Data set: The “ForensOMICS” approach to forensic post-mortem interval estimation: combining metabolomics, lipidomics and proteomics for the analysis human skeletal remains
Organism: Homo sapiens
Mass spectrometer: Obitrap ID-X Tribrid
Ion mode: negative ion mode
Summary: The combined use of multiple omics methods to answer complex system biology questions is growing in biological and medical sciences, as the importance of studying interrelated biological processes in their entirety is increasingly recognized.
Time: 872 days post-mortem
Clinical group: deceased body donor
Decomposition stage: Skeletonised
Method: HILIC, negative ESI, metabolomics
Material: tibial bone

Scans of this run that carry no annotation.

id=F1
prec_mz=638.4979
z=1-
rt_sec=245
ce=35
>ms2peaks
79.091: 1509
100.077: 1616
111.949: 1897
140.981: 1472
281.247: 10000
377.196: 1700
378.884: 1780
397.974: 1599
407.401: 1627
592.495: 2920
$$$$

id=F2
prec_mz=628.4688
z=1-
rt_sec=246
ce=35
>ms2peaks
147.988: 7510
165.938: 7867
251.109: 10000
257.280: 7016
268.077: 8666
306.072: 8028
334.905: 8033
582.502: 9442
$$$$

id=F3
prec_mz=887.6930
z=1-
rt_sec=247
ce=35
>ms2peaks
93.068: 546
94.083: 448
132.971: 657
134.885: 682
137.914: 714
146.005: 774
154.934: 930
158.043: 685
302.113: 904
311.222: 2102
368.286: 1034
370.303: 942
380.083: 952
505.752: 1204
507.831: 895
514.414: 881
575.465: 1506
594.053: 869
667.089: 1094
887.695: 10000
$$$$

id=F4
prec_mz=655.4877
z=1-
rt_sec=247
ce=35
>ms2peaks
83.043: 7686
95.989: 8323
109.019: 8509
139.112: 8823
144.073: 8664
167.215: 7423
297.293: 10000
313.165: 9691
408.853: 8277
440.917: 7723
463.235: 7541
492.835: 8123
$$$$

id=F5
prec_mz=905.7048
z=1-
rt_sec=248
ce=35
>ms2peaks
94.867: 253
94.890: 197
156.180: 344
171.102: 981
180.016: 313
187.857: 345
211.132: 695
281.247: 2520
293.211: 1416
311.221: 7002
329.231: 660
374.135: 377
383.414: 387
593.475: 1324
623.451: 4236
720.800: 440
858.656: 385
905.706: 10000
$$$$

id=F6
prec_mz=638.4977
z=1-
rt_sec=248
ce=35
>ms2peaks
112.965: 1543
112.985: 1704
125.063: 1724
158.137: 1527
160.909: 1654
243.043: 1624
281.247: 10000
339.651: 1836
505.263: 1718
538.931: 1787
550.595: 1587
$$$$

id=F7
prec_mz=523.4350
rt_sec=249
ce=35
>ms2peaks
137.060: 2158
179.070: 6426
253.216: 975
255.232: 1036
267.196: 2073
279.232: 10000
281.247: 2573
287.005: 790
295.228: 1165
332.803: 736
387.326: 3586
429.337: 931
447.346: 7056
465.793: 795
523.434: 931
$$$$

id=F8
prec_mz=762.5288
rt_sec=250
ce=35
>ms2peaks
109.970: 1145
124.979: 1636
157.097: 1638
160.796: 1836
177.119: 2561
279.230: 2695
354.847: 2247
577.481: 10000
$$$$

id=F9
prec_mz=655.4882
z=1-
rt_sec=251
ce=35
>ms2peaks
100.933: 9602
293.048: 7745
326.171: 10000
508.798: 8014
575.130: 8648
$$$$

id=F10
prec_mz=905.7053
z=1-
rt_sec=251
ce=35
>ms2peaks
107.094: 281
112.000: 254
113.937: 203
154.117: 266
171.102: 781
211.133: 538
212.062: 360
275.833: 343
279.232: 770
281.247: 3123
293.211: 1257
311.221: 4954
329.232: 908
521.924: 371
573.450: 660
593.477: 1236
623.450: 3271
905.705: 10000
$$$$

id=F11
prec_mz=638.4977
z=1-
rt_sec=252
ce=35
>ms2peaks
125.007: 1895
243.129: 1646
255.308: 1605
260.893: 1748
281.247: 10000
283.812: 1631
328.784: 1786
367.238: 1620
592.493: 2249
$$$$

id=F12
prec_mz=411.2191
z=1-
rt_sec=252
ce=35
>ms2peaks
81.963: 398
99.925: 1156
100.933: 808
115.920: 448
116.928: 3804
178.126: 362
387.385: 354
392.189: 373
411.219: 10000
$$$$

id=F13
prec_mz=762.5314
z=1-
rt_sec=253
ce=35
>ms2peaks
125.935: 846
129.044: 985
156.113: 1086
158.974: 1174
171.115: 1083
196.060: 1274
243.004: 1334
279.232: 4631
281.247: 5830
295.227: 3013
297.241: 2803
333.851: 1292
396.956: 1279
400.170: 1410
470.676: 1725
577.482: 10000
641.236: 1375
$$$$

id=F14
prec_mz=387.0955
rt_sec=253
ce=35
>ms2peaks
230.294: 8081
260.871: 10000
276.764: 9961
343.248: 9355
$$$$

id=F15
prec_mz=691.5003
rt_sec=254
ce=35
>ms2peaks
112.985: 4236
124.918: 1371
145.870: 1091
168.042: 1799
392.339: 1077
495.187: 1350
559.131: 1240
627.519: 6143
631.479: 10000
645.529: 7676
$$$$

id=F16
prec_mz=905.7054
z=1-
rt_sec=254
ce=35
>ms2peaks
103.943: 213
107.034: 220
112.047: 271
120.076: 262
124.846: 340
157.868: 328
163.816: 343
171.102: 1259
211.132: 466
254.863: 369
279.232: 464
281.247: 2998
293.211: 1277
309.366: 388
311.221: 6421
319.320: 465
329.231: 862
573.450: 803
593.478: 1245
623.451: 2703
885.926: 385
905.705: 10000
$$$$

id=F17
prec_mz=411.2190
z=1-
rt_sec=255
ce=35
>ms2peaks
99.925: 1107
116.928: 3560
154.123: 346
158.979: 430
165.874: 390
411.219: 10000
$$$$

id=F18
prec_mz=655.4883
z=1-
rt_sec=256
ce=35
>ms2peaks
150.979: 8396
171.102: 9476
173.206: 6639
275.070: 7125
299.326: 10000
559.242: 7380
$$$$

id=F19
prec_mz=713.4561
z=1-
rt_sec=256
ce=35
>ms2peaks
95.062: 1310
100.933: 1401
112.986: 5400
138.167: 1082
186.902: 1124
198.020: 1082
279.233: 2476
281.249: 8931
295.228: 4009
297.244: 1638
335.731: 1356
399.829: 1208
527.054: 1226
577.487: 1899
599.468: 4104
610.398: 1277
645.474: 10000
$$$$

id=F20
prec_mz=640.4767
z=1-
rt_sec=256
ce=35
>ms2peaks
89.007: 7793
171.140: 8398
194.173: 9155
201.818: 10000
347.838: 7949
541.714: 8208
$$$$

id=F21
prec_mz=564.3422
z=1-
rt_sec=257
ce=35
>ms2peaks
119.024: 309
136.094: 332
147.117: 321
161.060: 367
267.231: 382
269.841: 365
296.231: 443
457.466: 461
518.456: 459
564.343: 10000
$$$$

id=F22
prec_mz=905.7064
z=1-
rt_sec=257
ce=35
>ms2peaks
101.915: 1004
113.080: 1163
140.080: 1781
161.822: 1487
171.102: 1975
211.134: 1951
238.914: 1897
280.091: 1661
281.247: 3430
282.251: 2952
311.221: 10000
312.224: 5645
388.226: 1814
391.122: 2136
538.955: 1979
600.369: 1816
624.456: 3796
787.748: 2107
$$$$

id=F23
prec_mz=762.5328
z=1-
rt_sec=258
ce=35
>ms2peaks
98.939: 807
238.241: 911
262.888: 1005
281.247: 9233
295.226: 6626
427.658: 1027
504.133: 1115
577.482: 10000
599.847: 1181
679.196: 1087
$$$$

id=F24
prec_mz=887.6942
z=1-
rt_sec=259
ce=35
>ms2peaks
107.148: 1084
109.041: 957
112.089: 979
131.932: 1272
139.888: 1411
150.134: 1469
178.161: 1364
279.232: 2000
281.247: 2264
311.221: 2460
425.170: 1713
432.014: 1855
545.664: 1851
605.441: 1687
624.867: 1720
809.621: 1980
887.695: 10000
$$$$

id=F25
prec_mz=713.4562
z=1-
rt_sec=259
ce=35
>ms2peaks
112.986: 5093
163.176: 1132
218.258: 1120
221.891: 1156
279.232: 1486
281.249: 10000
284.183: 1299
295.229: 4102
310.692: 1307
311.897: 1160
313.238: 1364
543.174: 1346
599.468: 1849
645.474: 7002
$$$$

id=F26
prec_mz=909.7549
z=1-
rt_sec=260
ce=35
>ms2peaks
99.896: 874
100.106: 833
102.930: 721
112.895: 759
122.019: 933
141.029: 1086
150.935: 1032
172.030: 1085
188.145: 1101
196.796: 1152
198.835: 1046
201.156: 1223
236.155: 1133
238.114: 1852
261.912: 1245
279.231: 1711
281.247: 9927
295.226: 6538
299.296: 1556
304.830: 1421
313.236: 1438
418.217: 1293
498.056: 1277
577.481: 10000
$$$$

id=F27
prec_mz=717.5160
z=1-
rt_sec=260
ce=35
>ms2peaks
122.056: 900
122.878: 1049
168.043: 1027
202.839: 879
253.794: 909
269.000: 869
425.940: 901
428.125: 976
499.194: 1187
596.480: 949
657.500: 10000
709.707: 1151
$$$$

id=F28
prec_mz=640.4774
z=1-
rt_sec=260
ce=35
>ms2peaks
107.076: 6890
160.918: 5557
231.163: 6265
265.193: 5400
290.153: 6245
296.149: 6187
315.062: 6426
347.947: 6367
375.827: 6079
465.228: 5850
576.498: 10000
$$$$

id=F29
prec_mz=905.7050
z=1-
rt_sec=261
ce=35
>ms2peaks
95.869: 273
107.130: 412
117.146: 342
142.044: 410
171.102: 1525
211.133: 597
266.704: 463
281.247: 3486
293.210: 1106
301.793: 523
311.221: 7397
431.286: 486
569.279: 528
573.449: 952
593.479: 612
623.451: 3582
714.211: 532
723.566: 519
905.705: 10000
$$$$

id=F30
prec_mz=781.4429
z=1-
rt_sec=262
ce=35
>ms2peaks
98.138: 1841
112.985: 4155
215.047: 3567
242.769: 3657
262.763: 3115
279.231: 4543
281.247: 10000
287.195: 3635
295.226: 5420
313.236: 4380
334.385: 3569
349.162: 4109
387.228: 3784
519.239: 3635
527.497: 4055
577.481: 5620
599.464: 3894
645.467: 9946
$$$$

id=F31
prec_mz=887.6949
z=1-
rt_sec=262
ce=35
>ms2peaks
134.965: 1053
168.198: 1498
198.937: 1539
281.248: 3225
311.221: 4612
605.443: 2217
868.920: 2322
887.695: 10000
$$$$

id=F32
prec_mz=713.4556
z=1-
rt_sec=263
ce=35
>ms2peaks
83.927: 1307
100.933: 1370
107.140: 1305
112.986: 5244
124.966: 1908
279.234: 5376
281.249: 6221
295.228: 2852
297.244: 4038
542.332: 1515
570.346: 1564
577.486: 2791
599.467: 5498
645.472: 10000
706.495: 1527
$$$$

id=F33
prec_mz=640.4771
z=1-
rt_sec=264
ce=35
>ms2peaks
125.096: 3359
151.113: 3076
165.889: 3577
320.258: 6079
506.121: 3132
576.497: 10000
$$$$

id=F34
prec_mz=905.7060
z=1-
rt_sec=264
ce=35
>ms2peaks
107.139: 364
116.849: 365
135.159: 406
141.025: 451
164.018: 482
171.102: 1523
197.118: 529
211.133: 574
231.738: 679
279.232: 1077
281.247: 3416
293.211: 1071
303.983: 546
311.221: 7661
321.200: 509
329.233: 1136
389.901: 666
573.454: 725
593.475: 1633
623.451: 3757
623.979: 563
817.528: 684
905.706: 10000
$$$$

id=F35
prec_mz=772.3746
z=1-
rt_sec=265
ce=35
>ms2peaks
100.933: 7607
108.020: 1219
110.137: 1863
115.920: 1858
116.030: 1570
123.849: 1736
147.187: 1523
158.975: 7354
170.155: 1660
462.284: 8027
594.383: 10000
726.477: 8125
$$$$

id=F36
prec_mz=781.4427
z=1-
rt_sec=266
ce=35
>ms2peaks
98.986: 1278
111.984: 1606
112.985: 3367
141.898: 1974
235.858: 2102
279.231: 6348
281.247: 4050
297.242: 4209
374.439: 2517
430.951: 2810
577.479: 2844
645.468: 10000
$$$$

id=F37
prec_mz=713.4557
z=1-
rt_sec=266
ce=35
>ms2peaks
100.075: 1125
112.986: 4910
279.234: 5825
281.249: 4314
283.186: 1232
295.228: 3594
297.244: 4641
367.196: 1318
397.882: 1801
577.485: 1919
599.467: 4304
621.577: 1210
645.473: 10000
$$$$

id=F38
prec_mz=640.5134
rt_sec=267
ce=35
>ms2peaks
124.945: 1566
259.900: 1875
303.727: 1727
576.497: 10000
$$$$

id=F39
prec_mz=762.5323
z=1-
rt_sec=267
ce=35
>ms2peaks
85.899: 550
105.922: 845
125.002: 771
131.867: 845
132.147: 791
142.151: 1036
150.832: 1044
152.845: 1074
184.842: 1262
191.017: 1423
279.231: 4382
281.247: 4297
295.226: 2991
297.242: 1947
448.138: 1453
485.006: 1378
577.481: 10000
$$$$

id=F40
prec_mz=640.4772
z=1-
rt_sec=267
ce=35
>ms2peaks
154.917: 2429
167.191: 2081
251.937: 2108
297.733: 2043
318.724: 2522
320.258: 3252
361.156: 2064
576.499: 10000
592.926: 1984
636.785: 2191
$$$$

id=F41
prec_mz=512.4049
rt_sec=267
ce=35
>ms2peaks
235.113: 5176
295.072: 5864
334.075: 10000
443.840: 4700
466.168: 8247
$$$$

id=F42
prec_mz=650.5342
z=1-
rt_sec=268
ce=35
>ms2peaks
87.923: 726
122.119: 755
171.101: 832
174.956: 1033
223.896: 820
291.196: 892
292.199: 1136
327.237: 934
472.957: 795
591.481: 10000
$$$$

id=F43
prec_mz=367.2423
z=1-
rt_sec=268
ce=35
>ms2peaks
64.997: 748
95.021: 703
124.976: 796
156.998: 1306
161.837: 685
181.034: 1182
183.050: 1309
199.044: 3430
210.955: 644
224.076: 5903
238.802: 692
251.998: 847
264.034: 1208
266.050: 773
268.066: 1481
296.097: 5117
324.092: 10000
$$$$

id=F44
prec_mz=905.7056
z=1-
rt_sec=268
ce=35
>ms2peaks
95.095: 306
124.996: 473
128.109: 461
171.102: 1221
281.132: 654
281.247: 2383
293.210: 1396
311.221: 5967
329.232: 1268
378.435: 593
505.491: 748
593.478: 1805
623.451: 2878
695.099: 664
823.680: 660
885.122: 612
905.706: 10000
$$$$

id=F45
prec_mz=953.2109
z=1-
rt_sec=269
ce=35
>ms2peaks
97.899: 4502
124.859: 6704
124.866: 6733
143.157: 6289
179.233: 7695
203.889: 8667
242.024: 8618
315.206: 9351
406.884: 8770
427.749: 8369
441.464: 9233
508.601: 8999
559.738: 10000
812.600: 9570
$$$$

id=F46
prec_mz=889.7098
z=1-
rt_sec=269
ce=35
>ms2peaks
123.987: 916
145.008: 1033
193.828: 1088
206.244: 1133
281.248: 2103
282.140: 1172
298.905: 1332
311.221: 2898
314.948: 1197
446.339: 1328
451.210: 1466
456.730: 1324
593.475: 1597
607.455: 2141
759.149: 1609
785.486: 1504
889.710: 10000
$$$$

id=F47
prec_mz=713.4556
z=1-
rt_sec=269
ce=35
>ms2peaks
112.986: 5542
155.831: 934
237.906: 969
277.217: 1394
279.233: 2559
281.249: 5757
283.222: 916
295.228: 4749
297.243: 1600
384.826: 892
577.486: 1919
599.468: 3259
610.399: 1272
645.474: 10000
$$$$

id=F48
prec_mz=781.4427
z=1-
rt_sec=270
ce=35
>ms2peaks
97.875: 1207
105.867: 1105
106.920: 1155
112.985: 4998
193.955: 1456
259.769: 2098
281.247: 6274
295.187: 1772
295.226: 3792
300.323: 1770
537.844: 2042
538.359: 1974
593.767: 2729
599.465: 4563
601.483: 1914
645.469: 10000
648.070: 2040
664.688: 2063
738.315: 1814
$$$$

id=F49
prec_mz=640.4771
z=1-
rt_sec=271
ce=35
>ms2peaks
115.063: 2952
130.062: 3086
138.903: 3049
160.088: 3181
279.232: 4604
320.255: 3396
360.255: 3008
518.314: 3135
576.498: 10000
615.235: 3501
$$$$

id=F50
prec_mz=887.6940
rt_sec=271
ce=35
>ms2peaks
98.912: 1083
105.958: 1346
136.995: 1628
168.042: 3218
208.109: 1796
230.203: 1931
234.953: 2688
295.225: 2174
311.221: 2788
321.235: 2035
353.212: 1862
376.838: 1899
420.347: 1826
645.775: 2227
809.614: 3376
827.630: 6499
887.694: 10000
$$$$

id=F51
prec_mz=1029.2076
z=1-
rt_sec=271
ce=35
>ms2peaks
114.862: 5029
124.920: 5083
152.858: 5532
233.909: 7783
298.141: 7139
313.077: 10000
441.972: 7573
530.286: 9292
601.896: 8184
$$$$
